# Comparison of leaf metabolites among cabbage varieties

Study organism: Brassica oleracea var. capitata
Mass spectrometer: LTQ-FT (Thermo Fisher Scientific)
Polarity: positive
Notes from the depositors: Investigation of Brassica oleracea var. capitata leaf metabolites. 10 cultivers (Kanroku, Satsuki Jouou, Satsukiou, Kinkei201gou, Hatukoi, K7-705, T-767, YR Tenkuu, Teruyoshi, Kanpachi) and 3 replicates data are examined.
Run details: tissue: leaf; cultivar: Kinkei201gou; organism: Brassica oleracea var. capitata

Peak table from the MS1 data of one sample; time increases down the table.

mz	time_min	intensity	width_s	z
253.085	46.70	1.0e4	8	-
833.473	46.70	9.3e3	13	-
541.281	46.73	2.4e4	72	-
284.295	46.73	1.7e4	19	-
574.491	46.73	1.7e4	70	-
253.086	46.73	1.3e4	15	-
1020.754	46.73	1.3e4	32	-
1139.578	46.73	1.0e4	40	-
810.939	46.73	8.4e3	31	-
554.176	46.76	5.8e4	300	-
740.523	46.76	4.0e4	105	-
664.418	46.76	1.6e4	27	-
812.420	46.76	1.0e4	34	-
1121.638	46.76	8.0e3	23	-
647.392	46.80	1.8e4	74	-
710.470	46.80	1.4e4	31	-
519.138	46.80	8.5e3	12	-
345.282	46.83	1.4e4	28	-
325.321	46.83	1.1e4	31	-
818.915	46.83	1.1e4	67	-
741.527	46.86	2.0e4	67	-
708.438	46.86	1.3e4	29	-
235.186	46.86	1.2e4	48	-
729.448	46.86	7.8e3	17	-
327.271	46.89	2.6e4	68	-
1147.757	46.89	7.9e3	17	-
610.268	46.95	8.0e3	11	-
757.544	46.95	7.6e3	23	-
702.507	46.99	6.3e4	294	-
327.272	46.99	2.4e4	15	-
377.046	46.99	1.5e4	23	-
249.206	46.99	1.3e4	67	-
1123.534	46.99	1.1e4	64	-
710.500	46.99	8.4e3	12	-
811.920	47.02	2.5e4	116	-
728.523	47.02	2.2e4	160	-
641.271	47.02	1.6e4	8	-
609.238	47.02	1.2e4	21	-
640.287	47.02	9.5e3	12	-
997.766	47.05	1.4e4	44	-
612.208	47.05	1.0e4	17	-
266.232	47.08	2.1e4	27	-
738.507	47.08	1.6e4	36	-
345.282	47.08	1.5e4	17	-
1118.795	47.08	1.1e4	110	-
540.928	47.08	8.5e3	12	-
1102.768	47.11	1.0e4	40	-
1082.500	47.11	8.1e3	25	-
539.622	47.15	1.3e4	23	-
729.448	47.15	9.3e3	10	-
497.111	47.15	9.2e3	27	-
353.724	47.15	8.5e3	15	-
726.378	47.18	8.2e3	21	-
1124.722	47.21	2.3e4	23	-
696.468	47.21	1.0e4	25	-
308.000	47.24	3.3e4	35	-
425.266	47.24	1.3e4	58	-
469.354	47.27	3.4e4	98	-
380.040	47.27	2.2e4	29	-
1142.660	47.27	1.2e4	19	-
1139.570	47.31	1.3e4	36	-
712.490	47.31	1.3e4	40	-
1138.850	47.34	8.3e3	15	-
725.495	47.37	4.7e4	312	-
266.232	47.37	2.1e4	21	-
609.269	47.37	1.9e4	15	-
601.425	47.37	1.9e4	38	-
598.491	47.37	1.8e4	84	-
711.486	47.37	1.7e4	17	-
1294.756	47.37	1.1e4	34	-
377.047	47.40	1.1e4	15	-
710.500	47.40	8.4e3	26	-
710.470	47.40	8.4e3	13	-
726.326	47.40	7.6e3	42	-
551.853	47.44	1.4e4	26	-
1102.615	47.44	1.3e4	38	-
223.490	47.44	1.2e4	19	-
703.212	47.44	1.1e4	19	-
685.464	47.44	1.1e4	27	-
253.086	47.44	8.2e3	21	-
852.560	47.44	7.7e3	23	-
703.510	47.47	2.3e4	238	-
810.437	47.47	1.3e4	42	-
724.509	47.47	1.3e4	78	-
1139.733	47.47	7.6e3	13	-
327.271	47.50	2.6e4	15	-
376.022	47.50	2.1e4	15	-
612.208	47.50	1.3e4	13	-
811.903	47.50	7.5e3	17	-
811.402	47.53	1.6e4	11	-
1164.652	47.53	1.4e4	99	-
537.149	47.53	1.3e4	74	-
1125.607	47.53	1.3e4	64	-
599.503	47.53	7.4e3	17	-
309.997	47.56	2.8e4	15	-
555.175	47.56	2.1e4	162	-
556.173	47.56	1.7e4	149	-
662.439	47.56	1.2e4	13	-
1102.635	47.56	8.1e3	25	-
345.282	47.59	1.5e4	32	-
700.454	47.59	1.2e4	7	-
1124.538	47.59	8.3e3	36	-
729.447	47.59	7.9e3	19	-
376.051	47.59	7.9e3	25	-
381.035	47.62	4.5e4	34	-
1119.768	47.62	1.1e4	34	-
1139.583	47.62	1.0e4	21	-
1139.695	47.62	8.8e3	24	-
1139.852	47.62	7.5e3	28	-
524.371	47.65	2.8e4	13	-
311.995	47.65	1.2e4	108	-
712.455	47.65	1.1e4	31	-
855.501	47.65	9.8e3	32	-
540.947	47.68	5.5e4	122	-
380.038	47.68	2.4e4	9	-
617.420	47.68	2.0e4	42	-
726.493	47.68	1.7e4	9	-
826.544	47.68	9.2e3	40	-
309.997	47.71	2.7e4	15	-
378.018	47.71	1.3e4	8	-
541.281	47.75	2.2e4	12	-
376.022	47.75	2.1e4	26	-
694.452	47.75	1.2e4	15	-
726.392	47.75	9.8e3	16	-
810.939	47.75	9.7e3	46	-
266.232	47.78	2.0e4	15	-
699.451	47.78	1.4e4	18	-
545.943	47.81	1.3e4	12	-
622.274	47.81	1.2e4	18	-
726.480	47.81	1.2e4	82	-
610.296	47.81	1.1e4	16	-
379.047	47.81	1.0e4	16	-
726.524	47.81	1.0e4	28	-
1294.760	47.81	8.2e3	16	-
628.175	47.81	7.6e3	28	-
327.271	47.85	2.7e4	19	-
663.410	47.85	2.3e4	20	1
310.310	47.85	1.8e4	31	-
269.814	47.85	1.3e4	22	-
378.018	47.85	1.2e4	8	-
235.186	47.85	1.2e4	64	-
1146.756	47.88	1.0e4	49	-
1122.646	47.88	8.7e3	24	-
378.049	47.88	8.0e3	35	-
729.447	47.88	7.6e3	20	-
698.448	47.91	4.0e4	22	-
266.232	47.91	2.0e4	10	-
599.503	47.91	1.0e4	24	-
997.766	47.95	1.6e4	50	-
1140.574	47.95	1.2e4	39	-
728.511	47.95	1.2e4	18	-
378.018	47.95	1.0e4	8	-
708.436	47.95	9.6e3	28	-
235.165	47.95	8.6e3	69	-
702.477	47.95	8.1e3	14	-
353.268	47.98	4.0e4	12	-
539.625	47.98	1.6e4	25	-
647.544	47.98	1.4e4	8	-
1142.660	47.98	1.2e4	39	-
685.496	47.98	1.1e4	118	-
602.429	47.98	8.2e3	26	-
308.000	48.01	3.4e4	22	-
709.496	48.01	1.7e4	29	-
818.915	48.01	1.4e4	24	-
710.450	48.01	1.1e4	18	-
716.584	48.04	2.5e4	28	-
811.401	48.04	1.5e4	47	-
727.511	48.07	4.3e4	296	-
382.029	48.07	3.2e4	87	-
345.282	48.07	1.5e4	18	-
709.454	48.07	1.1e4	12	-
601.426	48.11	1.0e4	14	-
1124.796	48.11	7.9e3	22	-
719.577	48.11	7.3e3	20	-
710.470	48.14	8.9e3	43	-
556.173	48.17	1.8e4	16	-
1065.637	48.21	1.4e4	39	-
497.111	48.21	1.2e4	45	-
697.480	48.21	9.6e3	18	-
687.488	48.21	8.6e3	30	-
235.187	48.21	7.5e3	29	-
235.173	48.24	1.5e4	44	-
716.510	48.24	1.3e4	63	-
1324.842	48.24	1.2e4	38	-
622.275	48.24	9.8e3	12	-
382.029	48.27	2.8e4	8	-
327.271	48.27	2.4e4	25	-
1294.761	48.27	1.4e4	22	-
725.471	48.27	9.8e3	20	-
309.997	48.30	2.5e4	35	-
827.564	48.30	1.8e4	39	-
1423.025	48.30	1.3e4	26	1
308.000	48.34	3.5e4	14	-
716.534	48.34	3.2e4	55	-
716.553	48.34	2.0e4	53	-
1425.038	48.34	1.4e4	37	1
826.543	48.34	8.5e3	42	-
1124.721	48.37	2.9e4	12	-
708.485	48.37	8.1e3	42	-
657.264	48.37	7.8e3	10	-
1165.154	48.40	1.1e4	34	-
308.000	48.44	3.3e4	39	-
541.281	48.44	2.2e4	84	-
717.536	48.44	1.4e4	61	-
309.998	48.47	2.2e4	18	-
1038.793	48.47	1.2e4	86	-
717.555	48.47	8.4e3	18	-
694.453	48.50	1.1e4	16	-
738.549	48.50	9.9e3	30	-
697.481	48.54	1.5e4	10	-
698.448	48.57	3.9e4	24	-
266.232	48.60	1.9e4	24	-
645.400	48.64	1.1e4	16	-
699.451	48.67	2.1e4	24	-
345.282	48.67	1.5e4	43	-
709.454	48.67	1.3e4	33	-
1118.764	48.67	1.1e4	33	-
810.940	48.67	1.0e4	65	-
379.030	48.67	1.0e4	22	-
693.421	48.67	9.7e3	18	-
1122.646	48.67	9.6e3	77	-
729.447	48.67	9.1e3	33	-
715.511	48.70	2.7e4	86	-
663.410	48.70	2.0e4	18	-
726.378	48.70	9.2e3	16	-
727.324	48.70	7.6e3	14	-
519.139	48.70	7.5e3	51	-
1139.573	48.74	1.6e4	100	-
1138.847	48.74	1.4e4	41	-
1294.761	48.74	1.1e4	41	-
850.543	48.74	7.8e3	10	-
235.186	48.77	1.2e4	51	-
609.238	48.77	1.2e4	22	-
641.271	48.77	1.1e4	37	-
703.214	48.77	9.9e3	76	-
1065.638	48.80	1.2e4	97	-
776.233	48.80	1.1e4	39	-
602.428	48.84	2.0e4	20	-
266.232	48.84	1.7e4	50	-
1140.584	48.84	1.2e4	37	-
1084.516	48.84	1.0e4	27	-
628.195	48.87	5.8e4	390	-
623.287	48.87	3.1e4	35	1
327.271	48.87	2.4e4	29	-
1101.633	48.87	1.8e4	47	1
709.466	48.87	1.8e4	23	-
783.575	48.87	1.1e4	20	-
1136.831	48.87	8.7e3	51	1
379.047	48.87	8.4e3	16	-
1123.796	48.87	7.5e3	19	-
601.425	48.90	3.1e4	29	-
376.022	48.90	1.9e4	9	-
738.508	48.90	1.1e4	31	-
726.480	48.90	9.4e3	12	-
731.462	48.93	1.9e4	101	-
1125.612	48.93	1.4e4	88	-
709.497	48.93	1.3e4	48	-
381.030	48.93	8.7e3	39	-
1293.757	48.96	1.6e4	62	-
724.509	48.96	9.8e3	20	-
495.114	49.03	3.6e4	319	-
716.540	49.03	8.1e3	13	-
777.234	49.03	8.0e3	12	-
469.354	49.06	3.1e4	137	-
1020.754	49.06	2.0e4	61	-
327.272	49.06	1.9e4	19	-
818.914	49.06	1.5e4	13	-
610.260	49.06	1.3e4	17	-
726.470	49.06	1.0e4	34	-
696.467	49.06	8.4e3	17	-
726.325	49.09	1.1e4	72	-
724.457	49.09	1.0e4	10	-
308.000	49.12	3.3e4	12	-
1085.694	49.12	1.4e4	69	-
1165.155	49.12	1.1e4	19	-
640.286	49.12	9.7e3	55	-
1036.775	49.16	1.0e4	27	-
726.493	49.19	1.1e4	15	1
747.437	49.19	1.0e4	27	-
850.254	49.19	8.8e3	17	-
687.486	49.19	7.7e3	13	-
540.599	49.19	7.4e3	23	-
610.296	49.22	1.2e4	13	-
610.211	49.25	7.5e3	29	-
309.997	49.28	2.6e4	21	-
380.039	49.28	2.4e4	29	-
378.018	49.28	1.8e4	21	-
712.500	49.28	1.4e4	46	-
574.491	49.28	1.2e4	39	-
1125.760	49.28	7.7e3	51	-
596.476	49.32	1.5e4	11	-
1119.769	49.32	1.3e4	33	-
409.273	49.35	1.2e4	8	-
609.239	49.35	1.1e4	33	-
308.000	49.38	3.8e4	13	-
782.571	49.38	2.6e4	75	-
235.165	49.38	8.6e3	31	-
382.029	49.41	3.5e4	81	-
1495.822	49.41	1.8e4	132	-
1102.619	49.41	9.8e3	50	-
726.331	49.41	9.7e3	19	-
725.475	49.41	7.5e3	17	-
382.038	49.44	9.9e3	11	-
1082.499	49.44	9.9e3	36	-
766.503	49.47	9.7e3	45	-
1123.717	49.54	4.8e4	39	-
308.000	49.54	3.5e4	9	-
599.410	49.54	3.3e4	37	1
378.018	49.54	2.1e4	18	-
764.463	49.54	1.6e4	29	-
1084.516	49.54	1.3e4	29	-
1183.666	49.56	2.0e4	49	-
803.563	49.56	1.1e4	29	-
235.186	49.56	8.9e3	12	-
1021.768	49.59	3.2e4	58	-
729.495	49.59	2.4e4	34	-
1119.799	49.59	1.1e4	29	-
769.448	49.59	1.0e4	24	-
709.448	49.59	9.8e3	66	-
766.475	49.59	8.9e3	9	-
1083.688	49.62	4.9e4	256	-
1103.704	49.62	4.8e4	227	-
1123.537	49.62	3.1e4	41	-
747.470	49.62	2.2e4	34	1
764.568	49.62	1.9e4	41	-
307.227	49.62	1.4e4	23	-
585.412	49.62	1.3e4	29	-
1102.635	49.62	1.1e4	31	-
1083.504	49.62	9.8e3	14	-
747.439	49.62	8.7e3	16	-
1355.781	49.65	6.2e4	38	1
764.492	49.65	6.0e4	41	1
626.478	49.65	5.5e4	34	1
826.560	49.65	3.9e4	104	-
1184.168	49.65	3.3e4	43	2
1019.751	49.65	3.0e4	66	-
817.559	49.65	2.7e4	32	-
309.998	49.65	2.6e4	14	-
825.548	49.65	2.1e4	49	-
1335.055	49.65	1.6e4	14	-
1333.039	49.65	1.2e4	18	-
1120.654	49.65	8.6e3	32	-
1494.944	49.65	8.4e3	16	-
1139.732	49.65	8.0e3	30	-
585.430	49.68	5.0e4	32	1
864.585	49.68	5.0e4	30	1
764.515	49.68	4.5e4	42	1
567.441	49.68	3.3e4	25	-
585.441	49.68	3.2e4	21	1
997.766	49.68	2.6e4	95	1
767.541	49.68	1.5e4	40	-
778.548	49.71	3.0e4	36	1
1124.534	49.71	2.7e4	29	1
336.326	49.71	2.3e4	12	-
601.425	49.71	1.8e4	21	-
641.272	49.71	1.2e4	11	-
311.995	49.71	1.0e4	72	-
765.571	49.71	9.5e3	25	-
770.490	49.74	4.3e4	40	-
1494.005	49.74	4.1e4	27	1
824.545	49.74	3.6e4	77	-
1218.777	49.74	3.5e4	87	-
1122.537	49.74	3.3e4	30	-
749.512	49.74	2.9e4	27	-
1041.781	49.74	2.2e4	34	1
335.258	49.74	1.8e4	18	-
765.468	49.74	1.1e4	25	-
864.544	49.74	8.6e3	21	-
587.458	49.77	5.9e4	32	-
308.000	49.77	3.6e4	16	-
382.029	49.77	3.0e4	18	-
827.564	49.77	1.9e4	49	-
1101.632	49.77	1.9e4	155	-
1146.756	49.77	1.8e4	27	-
235.186	49.77	1.2e4	30	-
1102.770	49.77	7.8e3	29	-
1132.740	49.80	4.8e4	573	-
309.997	49.80	2.8e4	27	-
1357.788	49.80	2.7e4	45	1
586.476	49.80	1.4e4	23	-
379.047	49.80	1.2e4	55	-
909.560	49.80	1.2e4	23	-
748.527	49.80	1.1e4	27	-
1124.799	49.80	9.3e3	19	-
1493.941	49.80	8.2e3	20	-
587.470	49.80	7.7e3	14	-
1219.780	49.83	2.5e4	88	-
802.560	49.83	2.3e4	64	-
1101.613	49.83	1.5e4	29	-
1134.746	49.83	1.2e4	21	-
769.471	49.83	1.2e4	43	-
1114.730	49.83	1.2e4	12	-
223.482	49.83	1.0e4	21	-
1084.492	49.83	1.0e4	25	-
785.461	49.86	2.7e4	36	-
1104.707	49.86	1.6e4	66	-
1118.765	49.86	1.5e4	83	-
336.326	49.89	2.0e4	16	-
1119.653	49.92	1.7e4	244	-
608.268	49.92	9.2e3	35	-
